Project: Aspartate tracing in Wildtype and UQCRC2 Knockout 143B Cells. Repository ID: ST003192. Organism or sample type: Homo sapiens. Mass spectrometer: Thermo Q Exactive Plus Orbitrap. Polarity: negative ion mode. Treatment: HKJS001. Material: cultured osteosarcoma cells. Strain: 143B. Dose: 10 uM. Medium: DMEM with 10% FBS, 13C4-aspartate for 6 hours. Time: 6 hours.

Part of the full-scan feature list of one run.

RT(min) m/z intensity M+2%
0.08 129.054 3.1e5 -
0.13 94.979 7.2e5 -
0.18 101.059 5.7e5 -
0.28 128.034 4.5e5 -
0.40 121.028 9.0e5 -
0.40 123.044 8.1e5 -
0.40 94.979 6.9e5 -
0.40 130.086 4.4e5 -
0.40 143.070 3.2e5 -
0.40 76.969 3.2e5 -
0.40 87.044 3.1e5 -
0.47 129.054 3.2e5 -
0.50 101.059 5.3e5 -
0.50 89.023 2.9e5 -
0.50 87.044 2.9e5 -
0.52 94.979 6.6e5 -
0.52 128.034 4.3e5 -
0.52 143.070 3.4e5 -
0.55 130.086 4.0e5 -
0.57 121.028 9.0e5 -
0.62 94.979 6.2e5 -
0.69 93.033 4.8e6 -
0.69 87.044 2.8e5 -
0.72 106.040 6.0e5 -
0.72 76.969 2.8e5 -
0.79 94.979 6.3e5 -
0.91 123.044 8.0e5 -
0.91 130.086 4.1e5 -
0.91 129.054 2.8e5 -
0.98 93.033 4.6e6 -
1.01 121.028 9.0e5 -
1.01 130.086 3.7e5 -
1.01 87.044 2.7e5 -
1.03 89.023 2.8e5 -
1.08 91.021 2.6e5 -
1.18 130.086 3.7e5 -
1.28 143.070 3.3e5 -
1.30 93.033 4.5e6 -
1.30 121.028 9.6e5 -
1.30 94.979 6.4e5 -
1.30 128.034 4.7e5 -
1.30 130.086 3.9e5 -
1.37 94.979 6.3e5 -
1.42 885.549 1.1e6 20
1.42 883.534 4.6e5 -
1.42 747.518 2.6e5 -
1.43 473.282 1.1e6 5
1.45 485.282 2.5e6 6
1.45 339.199 1.8e6 2
1.45 536.504 3.3e5 -
1.47 748.527 2.7e5 -
1.47 722.513 2.6e5 -
1.49 128.034 4.1e5 -
1.49 764.523 3.0e5 -
1.49 223.028 3.0e5 10
1.52 325.184 3.4e6 2
1.52 766.538 4.9e5 13
1.52 868.570 3.6e5 -
1.52 842.555 3.3e5 -
1.52 844.570 2.9e5 -
1.54 792.539 5.6e5 -
1.54 374.244 5.3e5 3
1.54 818.555 4.7e5 -
1.54 870.586 2.7e5 -
1.55 311.168 3.9e6 5
1.61 297.152 2.0e6 5
1.64 820.571 1.7e6 15
1.64 794.554 4.2e5 -
1.64 763.560 3.5e5 26
1.66 846.586 6.0e5 -
1.69 269.131 3.6e5 -
1.69 227.201 2.9e6 -
1.71 106.040 1.1e6 -
1.71 107.035 3.5e5 -
1.71 83.024 2.8e5 -
1.71 76.969 2.8e5 -
1.78 269.139 4.8e5 -
1.85 93.033 4.0e6 -
1.88 165.040 4.4e5 -
1.93 192.048 3.3e6 5
1.93 333.091 1.2e6 4
1.93 289.101 7.6e5 4
1.98 166.053 1.5e6 -
1.98 128.034 3.6e5 -
2.00 123.044 8.6e5 -
2.02 121.028 8.8e5 -
2.03 242.176 8.8e5 -
2.10 94.979 6.0e5 -
2.10 130.086 3.8e5 -
2.10 143.070 3.3e5 -
2.12 141.091 2.9e5 -
2.15 285.126 7.6e5 1
2.17 207.011 3.6e5 -
2.19 129.054 1.7e6 -
2.20 236.092 2.9e5 -
2.20 526.165 2.8e5 -
2.22 202.107 4.4e5 -
2.29 123.044 7.8e5 -
2.32 213.963 2.7e5 -
2.36 121.028 9.4e5 -
2.36 94.979 5.2e5 -
2.41 123.044 8.6e5 -
2.44 93.033 4.0e6 -
2.44 94.979 6.3e5 -
2.44 107.035 2.5e5 -
2.46 128.034 4.5e5 -
2.46 134.006 2.5e5 -
2.49 89.023 2.6e5 -
2.61 91.021 3.6e5 -
2.61 130.086 3.2e5 -
2.68 89.023 2.7e5 -
2.70 106.040 7.4e5 -
2.70 249.022 7.2e5 -
2.70 94.979 6.1e5 -
2.78 123.044 8.2e5 -
2.80 94.979 6.0e5 -
2.80 128.034 4.2e5 -
2.80 130.086 3.7e5 -
2.88 89.023 2.6e5 -
2.90 123.044 7.9e5 -
2.92 129.054 3.3e5 -
2.97 94.979 5.9e5 -
2.97 106.040 3.8e5 -
3.05 93.033 3.8e6 -
3.05 190.053 7.8e5 -
3.05 116.927 2.6e5 -
3.07 128.034 4.1e5 -
3.07 129.054 2.9e5 -
3.07 76.969 2.6e5 -
3.14 121.028 9.6e5 -
3.17 130.086 3.1e5 -
3.17 89.023 2.6e5 -
3.22 94.979 5.7e5 -
3.29 353.048 4.2e5 7
3.31 128.034 4.3e5 -
3.34 89.023 2.7e5 -
3.36 116.927 2.6e5 -
3.39 123.044 8.0e5 -
3.39 94.979 5.9e5 -
3.39 129.054 3.3e5 -
3.56 94.979 5.7e5 -
3.56 89.023 2.8e5 -
3.58 123.044 7.9e5 -
3.61 183.065 5.4e5 -
3.61 128.034 4.4e5 -
3.63 130.086 3.7e5 -
3.63 107.035 2.9e5 -
3.65 133.990 2.7e5 -
3.75 168.065 6.1e5 -
3.78 128.034 4.6e5 -
3.80 93.033 3.9e6 -
3.82 133.990 5.2e5 -
3.82 143.070 3.4e5 -
3.82 129.054 2.9e5 -
3.95 101.023 2.6e5 -
3.97 106.040 4.8e5 -
3.97 129.054 2.8e5 -
3.99 121.028 9.5e5 -
3.99 128.034 3.8e5 -
3.99 130.086 3.3e5 -
4.07 123.044 8.3e5 -
4.07 94.979 6.2e5 -
4.14 106.040 5.4e5 -
4.14 128.034 4.4e5 -
4.16 76.969 2.6e5 -
4.19 123.044 7.6e5 -
4.26 123.044 7.5e5 -
4.31 94.979 6.2e5 -
4.33 130.086 3.2e5 -
4.33 143.070 3.0e5 -
4.36 106.040 5.8e5 -
4.43 123.044 8.4e5 -
4.43 94.979 5.9e5 -
4.46 93.033 3.9e6 -
4.55 121.028 8.9e5 -
4.58 129.091 2.0e6 -
4.58 88.039 8.1e5 -
4.58 429.190 3.5e5 -
4.60 218.102 3.3e7 -
4.60 146.081 5.9e5 -
4.60 459.196 5.6e5 -
4.60 240.085 3.3e5 -
4.63 445.199 3.4e5 4
4.65 106.040 8.1e5 -
4.65 110.974 5.8e5 -
4.65 220.106 3.0e5 -
4.65 107.035 2.6e5 -
4.65 115.039 2.5e5 -
4.65 218.091 2.4e5 -
4.65 437.213 2.3e6 -
4.72 121.028 9.4e5 -
4.74 143.106 1.5e6 -
4.74 281.099 3.4e5 -
4.74 147.044 2.5e5 -
4.79 89.023 3.0e5 -
4.82 123.044 8.6e5 -
4.82 129.054 3.2e5 -
4.84 164.070 7.9e6 -
4.84 147.044 4.5e5 -
4.86 82.953 3.1e5 -
4.91 190.071 4.1e5 -
4.94 181.049 6.0e5 -
4.98 82.953 3.5e5 -
5.01 106.040 4.6e5 -
5.03 121.028 8.6e5 -
5.13 76.969 3.0e5 -
5.15 93.033 3.6e6 -
5.15 166.053 2.6e6 -
5.15 123.044 8.7e5 -
5.18 121.028 8.9e5 -
5.18 143.070 3.3e5 -
5.20 89.023 1.6e6 -
5.23 94.979 6.9e5 -
5.25 160.060 2.9e5 -
5.28 129.054 2.7e5 -
5.30 89.023 6.2e6 -
5.30 121.028 8.6e5 -
5.32 93.033 3.5e6 -
5.37 130.086 9.4e6 -
5.37 169.097 3.3e5 -
5.40 143.070 3.1e5 -
5.42 89.023 7.7e6 3
5.42 106.040 8.1e5 -
5.42 94.979 7.9e5 -
5.42 107.035 2.6e5 -
5.44 116.927 2.9e5 -
5.47 129.054 2.7e5 -
5.49 76.969 3.3e5 -
5.49 121.039 2.6e5 -
5.52 106.040 6.4e5 -
5.54 123.044 8.3e5 -
5.59 129.037 2.6e5 -
5.61 94.979 7.9e5 -
5.69 217.082 1.4e6 -
5.69 237.091 3.0e5 6
5.69 91.021 2.5e5 -
5.76 143.106 1.4e6 -
5.76 143.070 3.1e5 -
5.76 150.016 2.5e5 -
5.78 146.965 4.4e5 -
5.81 128.034 1.4e7 1
5.81 213.012 4.5e5 -
5.83 129.091 1.8e6 -
5.83 123.044 9.2e5 -
5.83 94.979 7.9e5 -
5.83 279.059 3.3e5 -
5.83 121.039 2.5e5 -
5.85 148.042 8.6e5 -
5.88 208.028 3.9e5 -
5.88 129.054 2.6e5 -
5.90 76.968 3.5e5 -
5.93 93.033 3.6e6 -
5.93 203.082 1.7e6 -
5.98 187.071 4.8e5 -
6.00 93.033 3.6e6 -
6.02 76.969 4.2e5 -
6.02 143.070 3.2e5 -
6.05 94.979 1.0e6 -
6.10 74.023 3.2e5 -
6.12 123.044 8.8e5 -
6.15 146.045 3.2e6 -
6.15 116.034 3.1e5 -
6.15 98.023 2.7e5 -
6.19 93.033 3.4e6 -
6.19 121.028 9.6e5 -
6.19 143.070 3.1e5 -
6.22 76.969 5.4e5 -
6.29 91.021 2.5e5 -
6.32 123.044 8.5e5 -
6.36 129.054 2.8e5 -
6.39 76.969 5.2e5 -
6.41 123.044 8.8e5 -
6.46 106.040 6.9e5 -
6.46 121.039 2.5e5 -
6.49 121.028 8.7e5 -
6.49 76.969 5.7e5 -
6.53 94.979 1.5e6 -
6.53 172.957 6.0e5 -
6.53 154.946 3.7e5 -
6.56 116.070 4.2e6 -
6.56 129.054 2.7e5 -
6.56 91.021 2.6e5 -
6.61 89.023 5.2e5 -
6.63 106.040 6.6e5 -
6.65 76.969 5.7e5 -
6.65 107.035 2.6e5 -
6.68 143.070 3.1e5 -
6.68 151.025 2.9e5 -
6.70 123.044 8.6e5 -
6.75 76.969 6.2e5 -
6.75 129.054 2.6e5 -
6.80 123.044 8.9e5 -
6.82 116.070 1.2e6 -
6.82 114.055 5.3e5 -
6.85 129.091 1.7e6 -
6.85 121.028 8.8e5 -
6.85 121.039 2.5e5 -
6.90 76.968 5.5e5 -
6.94 89.023 4.2e5 -
6.97 170.996 2.9e5 -
6.99 180.065 7.4e6 1
6.99 383.122 1.2e6 3
6.99 123.044 8.8e5 -
6.99 391.154 8.8e5 4
6.99 202.048 6.4e5 -
7.02 354.031 4.3e5 -
7.04 76.969 5.3e5 -
7.04 399.096 2.8e5 -
7.07 212.023 6.1e5 -
7.09 93.033 3.6e6 -
7.09 129.091 1.8e6 -
7.09 143.070 3.0e5 -
7.16 106.040 8.4e5 -
7.16 107.035 3.4e5 -
7.21 129.054 2.6e5 -
7.28 129.091 1.7e6 -
7.28 129.054 2.7e5 -
7.31 121.028 9.5e5 -
7.33 123.044 8.7e5 -
7.33 106.040 6.9e5 -
7.38 116.927 4.5e5 -
7.41 89.023 4.4e5 -
7.41 143.070 2.8e5 -
7.48 121.039 2.7e5 -
7.50 135.029 2.1e6 -
7.50 123.044 8.8e5 -
7.50 89.023 4.5e5 -
7.53 116.070 6.9e5 -
7.58 245.043 1.1e6 -
7.60 121.028 9.0e5 -
7.62 93.033 3.3e6 -
7.62 107.035 2.6e5 -
7.62 121.039 2.6e5 -
7.65 94.979 1.5e6 -
7.65 76.969 6.4e5 -
7.65 129.054 2.7e5 -
7.67 89.023 4.1e5 -
7.67 194.905 2.9e5 -
7.72 181.071 1.5e6 -
7.77 121.028 8.6e5 -
7.79 132.866 2.8e5 -
7.82 128.034 4.7e5 -
7.84 136.890 5.2e5 -
7.87 217.048 1.9e6 34
7.87 132.867 4.6e5 -
7.91 165.039 3.8e5 -
7.94 130.086 6.5e5 -
7.94 136.890 4.7e5 -
7.94 246.057 4.2e5 -
7.94 162.838 4.0e5 -
7.94 157.036 3.5e5 -
7.94 96.968 3.2e5 -
7.94 275.054 4.2e5 -
7.96 308.098 1.5e6 2
7.99 171.005 2.2e6 1
7.99 329.005 3.1e5 -
7.99 256.095 6.9e5 1
8.01 318.095 5.9e5 3
8.01 197.021 5.4e5 -
8.01 549.175 3.7e5 36
8.03 118.050 1.1e7 -
8.03 74.023 1.1e6 -
8.03 128.034 6.4e5 -
8.03 78.958 3.5e5 -
8.06 242.079 7.0e6 1
8.06 292.072 3.5e6 34
8.11 347.075 6.5e5 34
8.15 215.032 1.4e7 35
8.15 163.839 4.7e5 -
8.15 130.061 2.6e5 -
8.18 195.050 2.2e6 -
8.18 88.039 7.1e5 -
8.18 162.841 6.7e5 -
8.18 96.968 6.6e5 -
8.18 164.838 6.1e5 -
8.18 208.934 6.0e5 -
8.18 168.042 5.0e5 -
8.18 165.836 4.6e5 -
8.20 576.030 4.0e5 31
8.23 160.841 3.9e5 -
8.23 346.055 3.7e5 -
8.23 152.871 2.4e5 -
8.23 307.114 3.6e5 -
8.23 698.078 3.2e5 -
8.25 540.053 2.0e6 4
8.25 80.915 5.4e5 -
8.25 78.917 4.5e5 -
8.25 132.867 4.4e5 -
8.25 134.864 2.7e5 -
8.30 134.893 1.8e6 -
8.30 136.890 6.3e5 -
8.30 197.807 5.5e5 -
8.30 195.810 4.2e5 -
8.30 199.804 2.6e5 -
8.32 154.061 1.4e6 -
8.32 662.102 9.7e5 6
8.32 203.020 6.5e5 -
8.32 218.066 4.2e5 -
8.35 106.040 7.5e5 -
8.35 107.035 2.4e5 -
